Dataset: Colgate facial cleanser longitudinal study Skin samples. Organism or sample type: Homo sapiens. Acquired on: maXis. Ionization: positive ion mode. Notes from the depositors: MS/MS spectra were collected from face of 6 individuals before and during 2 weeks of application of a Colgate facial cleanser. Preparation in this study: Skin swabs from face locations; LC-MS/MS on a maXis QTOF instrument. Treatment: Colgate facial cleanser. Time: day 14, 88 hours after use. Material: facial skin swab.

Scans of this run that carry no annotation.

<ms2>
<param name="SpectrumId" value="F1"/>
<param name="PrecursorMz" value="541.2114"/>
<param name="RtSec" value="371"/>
<Mz>541.212 539.213 522.328 474.291 465.251 463.258 462.258 461.254 460.254 459.261 418.228 417.229 415.241 374.201 373.200 347.183 329.176 303.160 285.148 285.115 271.172 259.134 255.228 250.049 249.043 248.033 242.277 223.021 219.026 205.014 195.176 181.062 179.003 177.157 160.991 133.084</Mz>
<intensity>574 17 10 13 10 66 267 1000 20 72 42 109 13 21 91 25 18 23 16 24 12 13 18 17 64 14 13 11 12 58 21 11 29 11 10 13</intensity>
</ms2>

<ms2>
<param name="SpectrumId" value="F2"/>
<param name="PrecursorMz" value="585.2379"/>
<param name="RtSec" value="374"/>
<Mz>585.238 583.423 583.366 583.244 527.342 508.290 507.282 506.280 505.279 504.288 503.290 462.267 461.254 459.263 417.227 374.210 373.205 359.123 347.190 329.179 317.208 306.233 304.162 292.055 287.134 275.062 249.043 247.027 237.108 231.038 227.195 221.135 207.053 205.015 189.998 124.083</Mz>
<intensity>750 17 25 48 17 26 51 327 1000 39 77 43 104 18 73 39 80 17 53 19 20 19 18 16 17 19 79 20 18 22 43 16 18 39 20 16</intensity>
</ms2>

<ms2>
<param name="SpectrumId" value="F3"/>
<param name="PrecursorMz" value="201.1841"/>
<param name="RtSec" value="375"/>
<Mz>201.181 191.989 178.967 177.958 176.973 176.941 159.966 159.941 155.108 122.101 117.092 113.964 104.068 103.087 84.935</Mz>
<intensity>1000 127 59 72 123 114 106 215 86 66 132 103 101 66 83</intensity>
</ms2>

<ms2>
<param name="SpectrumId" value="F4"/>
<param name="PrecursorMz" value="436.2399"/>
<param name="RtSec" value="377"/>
<Mz>436.238 425.152 411.039 394.154 381.114 378.094 377.170 363.108 337.097 293.069 276.151 275.155 275.059 250.049 249.040 247.021 246.909 228.202 227.199 205.014 204.006 202.996 199.165 197.058 189.018 185.981 183.173 177.107 173.995 168.037 138.040 135.114 134.930 134.095 95.086 83.091</Mz>
<intensity>307 46 49 44 167 49 53 108 125 138 42 74 76 68 244 42 48 248 1000 65 42 102 41 49 51 55 115 59 53 61 111 40 40 51 126 58</intensity>
</ms2>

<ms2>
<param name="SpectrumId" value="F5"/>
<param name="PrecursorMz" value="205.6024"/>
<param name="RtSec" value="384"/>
<Mz>201.991 188.004 186.010 174.983 168.985 167.141 165.987 165.034 164.985 163.984 162.992 149.131 143.991 139.980 135.113 131.974 121.103 112.084 110.105 97.102</Mz>
<intensity>138 666 113 179 129 126 149 110 1000 133 106 404 154 133 280 131 267 71 140 90</intensity>
</ms2>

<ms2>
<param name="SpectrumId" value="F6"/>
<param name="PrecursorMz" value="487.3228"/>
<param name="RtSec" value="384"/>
<Mz>487.330 485.325 485.256 482.180 480.175 472.336 470.368 451.295 447.788 445.174 444.046 442.190 439.349 438.229 433.154 424.160 422.165 411.189 406.222 389.279 367.187 360.197 319.220 314.136 301.178 299.135 291.240 253.144 236.205 230.136 229.951 218.990 189.039 149.096 101.058 85.101</Mz>
<intensity>1000 117 149 81 94 84 71 94 97 109 91 75 81 88 122 76 156 70 101 97 88 89 78 73 71 104 119 83 101 86 93 81 91 67 78 128</intensity>
</ms2>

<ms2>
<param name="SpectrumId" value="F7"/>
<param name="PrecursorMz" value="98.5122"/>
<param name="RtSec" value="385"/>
<Mz>96.016 90.948 88.954 87.004 86.006</Mz>
<intensity>252 223 202 1000 273</intensity>
</ms2>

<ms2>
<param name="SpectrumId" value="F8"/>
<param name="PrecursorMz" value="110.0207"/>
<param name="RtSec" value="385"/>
<Mz>110.023 99.013 91.952 87.004</Mz>
<intensity>536 1000 412 412</intensity>
</ms2>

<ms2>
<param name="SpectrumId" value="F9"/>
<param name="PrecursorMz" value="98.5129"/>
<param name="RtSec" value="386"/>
<Mz>96.012 90.947 87.006 86.011 81.943 77.998</Mz>
<intensity>358 111 1000 311 167 97</intensity>
</ms2>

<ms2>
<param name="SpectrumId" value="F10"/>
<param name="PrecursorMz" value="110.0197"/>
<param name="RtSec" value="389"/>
<Mz>98.512 97.944 90.944</Mz>
<intensity>1000 90 154</intensity>
</ms2>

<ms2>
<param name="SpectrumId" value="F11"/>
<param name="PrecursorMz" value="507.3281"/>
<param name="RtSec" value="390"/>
<Mz>507.329 505.339 504.353 461.197 431.244 429.248 421.219 381.188 322.238 321.165 315.181 300.126 299.128 298.126 297.119 283.129 281.114 279.102 270.059 255.239 251.069 228.130 223.201 217.097 216.093 213.022 208.032 207.082 200.100 183.084 176.981 155.150 153.129 148.122 127.077 125.102</Mz>
<intensity>1000 8 7 6 6 7 22 8 6 6 8 12 140 10 8 7 14 20 7 7 7 6 7 7 7 8 6 6 9 6 6 7 7 6 6 9</intensity>
</ms2>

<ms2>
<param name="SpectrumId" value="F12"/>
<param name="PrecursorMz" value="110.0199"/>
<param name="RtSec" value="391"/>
<Mz>110.019 104.880 99.991 99.015 98.954 90.946 89.942 87.003 81.939</Mz>
<intensity>496 291 209 1000 308 308 355 594 286</intensity>
</ms2>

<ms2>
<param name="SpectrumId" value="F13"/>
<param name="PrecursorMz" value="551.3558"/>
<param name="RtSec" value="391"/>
<Mz>551.355 549.333 548.364 527.498 526.985 510.331 508.306 507.319 465.226 434.275 349.237 343.153 340.262 331.197 321.239 319.225 312.274 303.253 301.131 300.132 299.128 297.151 297.116 281.122 279.102 251.071 248.923 247.046 227.195 221.102 219.079 195.022 179.187 151.981 133.967 115.961</Mz>
<intensity>1000 37 30 24 37 23 63 80 25 24 26 75 22 23 41 25 23 23 27 178 507 105 41 144 27 23 63 26 24 37 29 23 24 50 36 40</intensity>
</ms2>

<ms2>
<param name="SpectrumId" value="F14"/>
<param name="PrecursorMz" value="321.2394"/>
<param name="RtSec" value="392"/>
<Mz>321.239 319.225 317.141 305.242 303.243 303.096 300.131 299.131 299.051 297.120 285.238 285.164 281.278 281.122 279.107 277.219 271.100 261.174 259.045 236.060 211.206 200.005 196.082 196.014 193.148 193.064 191.053 189.041 180.995 179.054 176.985 165.032 161.130 155.020 153.033 91.052</Mz>
<intensity>1000 232 17 17 15 10 59 434 11 55 21 10 10 46 40 10 12 11 17 11 17 12 11 11 11 28 24 10 11 16 10 28 11 10 13 12</intensity>
</ms2>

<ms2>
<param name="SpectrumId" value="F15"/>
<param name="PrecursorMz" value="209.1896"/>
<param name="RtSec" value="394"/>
<Mz>209.192 192.188 191.181 153.125 151.158 150.138 149.140 139.111 135.119 125.131 125.096 123.117 121.104 119.087 111.085 109.104 107.087 97.103 95.088 93.069 83.091 81.068</Mz>
<intensity>1000 28 263 8 7 6 23 14 60 8 16 8 55 6 7 30 17 19 45 15 7 20</intensity>
</ms2>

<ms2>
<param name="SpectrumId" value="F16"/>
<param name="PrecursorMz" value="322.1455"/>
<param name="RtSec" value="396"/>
<Mz>322.148 320.225 307.219 306.248 305.249 301.126 300.135 299.129 297.130 295.120 287.236 286.140 281.210 281.121 279.100 277.214 265.138 260.132 259.205 216.041 207.078 193.153 193.069 192.054 189.036 175.018 173.127 159.117 155.011 151.019 141.133 139.024 113.964 109.099 108.979 95.088</Mz>
<intensity>86 68 21 25 81 27 263 1000 46 26 32 21 32 52 70 26 22 26 20 22 26 30 59 26 38 28 20 24 20 25 26 22 30 26 26 20</intensity>
</ms2>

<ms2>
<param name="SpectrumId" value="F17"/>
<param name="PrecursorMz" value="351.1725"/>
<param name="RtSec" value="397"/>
<Mz>351.174 349.274 349.235 348.160 347.178 333.274 330.161 329.156 328.156 327.160 323.150 313.239 310.142 309.149 307.065 305.141 303.213 295.061 294.213 293.205 288.128 287.132 286.113 285.114 283.099 271.098 269.122 269.086 267.100 266.091 261.219 227.209 227.038 179.056 175.001 151.035</Mz>
<intensity>68 75 93 61 93 89 86 136 1000 140 260 67 144 101 66 504 62 53 63 66 89 207 107 523 118 117 99 61 112 65 99 56 68 75 68 62</intensity>
</ms2>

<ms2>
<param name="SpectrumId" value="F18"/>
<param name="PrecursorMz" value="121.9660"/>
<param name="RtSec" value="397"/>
<Mz>121.967 113.966 111.966 90.946 88.950 82.936</Mz>
<intensity>1000 112 12 40 23 27</intensity>
</ms2>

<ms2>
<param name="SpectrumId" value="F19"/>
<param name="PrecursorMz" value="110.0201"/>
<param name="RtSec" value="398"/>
<Mz>110.018 108.017 99.947 99.013 95.949 90.947 90.066 87.005 78.005</Mz>
<intensity>343 216 387 979 171 178 226 1000 75</intensity>
</ms2>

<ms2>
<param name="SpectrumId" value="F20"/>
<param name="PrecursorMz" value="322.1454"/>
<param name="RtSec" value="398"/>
<Mz>322.142 319.175 307.067 305.254 301.133 300.133 299.130 297.364 294.122 291.194 283.278 283.134 282.016 281.122 279.096 277.077 274.076 259.061 240.074 237.109 222.028 214.015 201.019 193.067 183.004 176.992 175.158 163.009 161.004 153.031 151.990 151.020 144.953 135.086 130.979 109.094</Mz>
<intensity>104 35 41 41 100 184 1000 39 49 47 55 41 34 391 51 41 43 52 35 46 38 38 34 42 54 41 42 54 45 57 49 47 36 47 45 42</intensity>
</ms2>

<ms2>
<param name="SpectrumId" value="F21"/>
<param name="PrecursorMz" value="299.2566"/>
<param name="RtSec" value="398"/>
<Mz>299.254 297.683 284.228 283.230 281.251 280.223 279.095 278.095 265.229 261.216 257.262 253.214 247.108 244.209 241.006 239.867 235.210 234.221 217.185 215.041 213.088 199.120 197.145 189.165 184.176 183.117 163.108 159.121 150.139 135.117 125.133 123.115 121.100 111.080 97.098 84.087</Mz>
<intensity>1000 154 255 270 187 177 128 142 135 147 130 140 161 144 161 137 416 137 137 125 144 184 180 137 203 163 142 208 199 244 241 310 187 163 156 137</intensity>
</ms2>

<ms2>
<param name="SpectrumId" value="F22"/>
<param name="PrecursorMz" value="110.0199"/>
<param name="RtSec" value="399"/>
<Mz>110.019 100.944 100.091 99.015 98.963 98.016 96.007 87.004 81.937</Mz>
<intensity>414 858 117 1000 389 389 531 778 327</intensity>
</ms2>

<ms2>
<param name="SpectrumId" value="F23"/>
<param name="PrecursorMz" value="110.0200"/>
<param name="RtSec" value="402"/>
<Mz>110.018 100.948 99.016 98.015 87.003</Mz>
<intensity>622 1000 824 109 723</intensity>
</ms2>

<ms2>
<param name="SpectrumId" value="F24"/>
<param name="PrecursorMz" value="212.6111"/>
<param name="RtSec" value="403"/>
<Mz>211.094 195.171 193.026 189.003 188.000 187.010 186.001 174.983 169.998 167.117 166.981 164.984 157.990 153.129 147.978 147.938 146.976 137.132 135.114 132.059 131.973 129.978 118.973 116.963 113.966 111.082 109.099 95.083 93.071 86.952</Mz>
<intensity>49 81 48 78 1000 73 47 62 99 53 49 759 56 84 106 55 54 80 51 39 56 43 39 21 65 132 56 73 48 56</intensity>
</ms2>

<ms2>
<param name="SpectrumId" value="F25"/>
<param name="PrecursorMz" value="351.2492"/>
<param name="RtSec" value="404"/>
<Mz>351.246 349.230 349.193 345.056 333.261 331.259 328.162 327.162 323.376 323.139 310.135 309.166 307.267 307.125 305.129 305.107 293.198 271.101 261.196 253.088 237.233 237.217 235.130 228.874 207.243 207.207 205.027 175.150 170.959 157.021 151.013 138.979 135.118 125.089 121.067 97.102</Mz>
<intensity>1000 44 30 19 13 14 29 15 16 18 13 16 15 15 16 18 14 14 16 23 22 18 19 14 13 14 16 14 13 16 14 16 21 22 16 16</intensity>
</ms2>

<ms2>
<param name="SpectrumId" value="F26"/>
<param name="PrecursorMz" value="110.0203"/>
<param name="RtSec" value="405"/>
<Mz>99.951 98.953 90.951</Mz>
<intensity>652 420 1000</intensity>
</ms2>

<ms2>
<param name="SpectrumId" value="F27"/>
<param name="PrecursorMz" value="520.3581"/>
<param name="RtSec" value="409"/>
<Mz>517.333 388.191 384.192 383.185 382.204 365.180 356.731 356.234 332.124 329.267 327.165 316.889 315.177 313.144 312.259 311.257 309.167 307.137 299.255 280.261 256.238 255.231 249.077 242.285 238.226 237.222 220.214 219.208 215.040 207.007 205.975 180.074 173.119 152.154 137.133 133.084</Mz>
<intensity>142 102 204 674 97 178 117 95 104 292 204 94 120 585 146 586 93 153 139 240 210 1000 88 97 177 461 215 111 108 104 91 103 107 90 88 120</intensity>
</ms2>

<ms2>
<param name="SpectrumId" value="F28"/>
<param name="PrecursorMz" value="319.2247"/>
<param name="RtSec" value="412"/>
<Mz>319.223 317.276 317.146 301.263 301.181 300.260 299.258 299.117 297.135 296.870 295.002 282.276 278.084 273.143 261.996 261.236 229.030 226.223 225.224 225.034 219.082 219.033 189.862 189.049 184.070 125.126 119.088 95.086</Mz>
<intensity>1000 46 53 60 19 50 247 70 17 37 56 68 44 36 13 45 51 41 135 47 62 55 41 42 53 65 115 44</intensity>
</ms2>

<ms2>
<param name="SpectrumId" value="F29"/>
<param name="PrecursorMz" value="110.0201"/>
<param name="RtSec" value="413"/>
<Mz>99.945 99.017 87.001</Mz>
<intensity>461 1000 180</intensity>
</ms2>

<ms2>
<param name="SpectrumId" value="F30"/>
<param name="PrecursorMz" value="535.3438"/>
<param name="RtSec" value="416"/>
<Mz>535.350 533.393 532.372 532.330 457.354 453.260 409.116 404.307 326.149 325.149 323.185 315.140 314.148 313.150 308.239 305.127 301.198 301.095 295.133 294.121 293.124 277.135 259.025 255.230 255.086 251.127 249.116 249.043 239.158 227.205 221.198 215.142 213.055 211.041 193.077 189.042</Mz>
<intensity>667 268 266 151 320 176 179 171 295 355 149 196 392 1000 176 141 179 179 171 154 253 156 141 392 171 211 169 156 139 154 221 189 216 174 156 179</intensity>
</ms2>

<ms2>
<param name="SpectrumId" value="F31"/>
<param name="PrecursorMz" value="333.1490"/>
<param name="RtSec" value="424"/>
<Mz>333.150 331.260 331.221 331.135 316.132 315.142 313.266 277.077 276.085 263.075 260.121 255.238 246.074 240.236 239.238 221.224 217.066 215.057 214.038 211.041 201.037 195.012 193.032 184.985 175.023 169.037 164.985 150.105 149.063 134.989 133.086 127.149 109.098 107.072 101.070 95.085</Mz>
<intensity>1000 20 35 99 18 23 53 18 20 19 19 25 24 21 28 28 19 32 18 17 52 25 19 21 48 17 22 20 20 18 36 20 22 17 18 27</intensity>
</ms2>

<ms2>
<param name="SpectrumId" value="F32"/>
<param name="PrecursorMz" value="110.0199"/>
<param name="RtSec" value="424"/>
<Mz>99.013 98.955 98.916 87.003 80.941</Mz>
<intensity>399 48 77 1000 164</intensity>
</ms2>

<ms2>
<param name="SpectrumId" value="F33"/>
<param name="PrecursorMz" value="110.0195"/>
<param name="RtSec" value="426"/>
<Mz>99.013 98.951 90.950 90.902 90.009 87.009</Mz>
<intensity>1000 320 720 500 700 520</intensity>
</ms2>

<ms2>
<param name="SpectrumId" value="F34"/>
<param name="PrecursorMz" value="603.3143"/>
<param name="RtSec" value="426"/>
<Mz>603.316 601.511 601.403 600.377 576.841 535.192 524.426 523.415 483.376 409.214 399.141 378.175 359.106 349.225 347.258 337.227 334.156 333.154 331.146 329.209 327.206 321.153 316.283 307.229 307.175 290.216 285.279 284.262 283.262 283.113 278.155 267.113 263.131 237.218 221.135 90.065</Mz>
<intensity>1000 41 34 29 36 34 80 312 46 37 29 31 34 46 134 32 48 139 33 42 46 64 28 37 35 28 109 37 57 33 31 36 33 28 53 39</intensity>
</ms2>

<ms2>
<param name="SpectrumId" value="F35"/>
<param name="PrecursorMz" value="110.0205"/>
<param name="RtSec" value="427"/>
<Mz>100.943 100.131 99.013 90.947 87.004 81.937</Mz>
<intensity>126 54 1000 92 766 218</intensity>
</ms2>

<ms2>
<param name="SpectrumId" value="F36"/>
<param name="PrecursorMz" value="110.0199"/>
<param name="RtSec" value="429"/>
<Mz>103.939 100.947 99.013 90.009 87.005</Mz>
<intensity>94 77 701 322 1000</intensity>
</ms2>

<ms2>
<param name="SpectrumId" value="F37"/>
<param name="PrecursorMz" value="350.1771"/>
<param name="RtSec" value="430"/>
<Mz>350.182 348.256 329.159 328.162 327.160 326.143 325.148 323.132 310.152 309.148 308.138 307.134 305.115 261.124 259.113 257.097 243.066 241.049 238.066 219.084 215.034 193.068 179.050 168.993 165.033 156.983 100.971</Mz>
<intensity>44 70 25 206 1000 21 78 12 18 87 30 115 27 11 10 18 16 12 11 16 17 18 21 12 14 16 11</intensity>
</ms2>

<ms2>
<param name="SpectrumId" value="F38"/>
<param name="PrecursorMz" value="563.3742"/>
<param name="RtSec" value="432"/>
<Mz>563.374 329.165 328.163 327.160 326.155 325.157 323.144 310.151 309.149 308.139 307.222 307.134 306.118 305.117 281.246 277.210 261.126 255.077</Mz>
<intensity>350 21 163 1000 18 88 12 37 126 35 24 119 21 44 98 10 11 13</intensity>
</ms2>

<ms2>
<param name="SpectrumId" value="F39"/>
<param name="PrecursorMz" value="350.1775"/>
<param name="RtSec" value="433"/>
<Mz>350.176 332.287 331.278 328.165 327.158 325.151 314.276 313.272 310.145 309.149 308.135 307.135 287.120 259.107 257.241 257.104 240.239 239.235 233.212 233.045 221.102 219.082 217.066 217.037 215.034 213.044 193.068 179.074 179.054 169.032 167.142 167.048 165.038 153.034 151.018 95.084</Mz>
<intensity>119 23 71 188 1000 51 59 230 32 51 20 67 19 18 23 26 15 82 16 15 17 49 16 16 64 14 37 21 26 26 14 13 37 27 56 13</intensity>
</ms2>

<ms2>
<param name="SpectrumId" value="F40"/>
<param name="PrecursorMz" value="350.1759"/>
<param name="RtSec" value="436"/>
<Mz>350.175 348.257 346.172 333.047 332.282 329.165 328.161 327.159 326.157 325.162 323.124 315.986 313.262 310.158 309.151 307.131 291.116 256.086 247.119 228.992 219.079 215.034 213.025 201.165 197.026 193.071 183.041 179.067 177.116 172.001 169.025 165.037 151.016 147.984 139.073 121.098</Mz>
<intensity>52 29 22 24 17 59 172 1000 40 99 17 18 23 19 69 75 18 22 22 22 37 58 18 17 45 18 18 16 18 16 16 43 23 19 21 17</intensity>
</ms2>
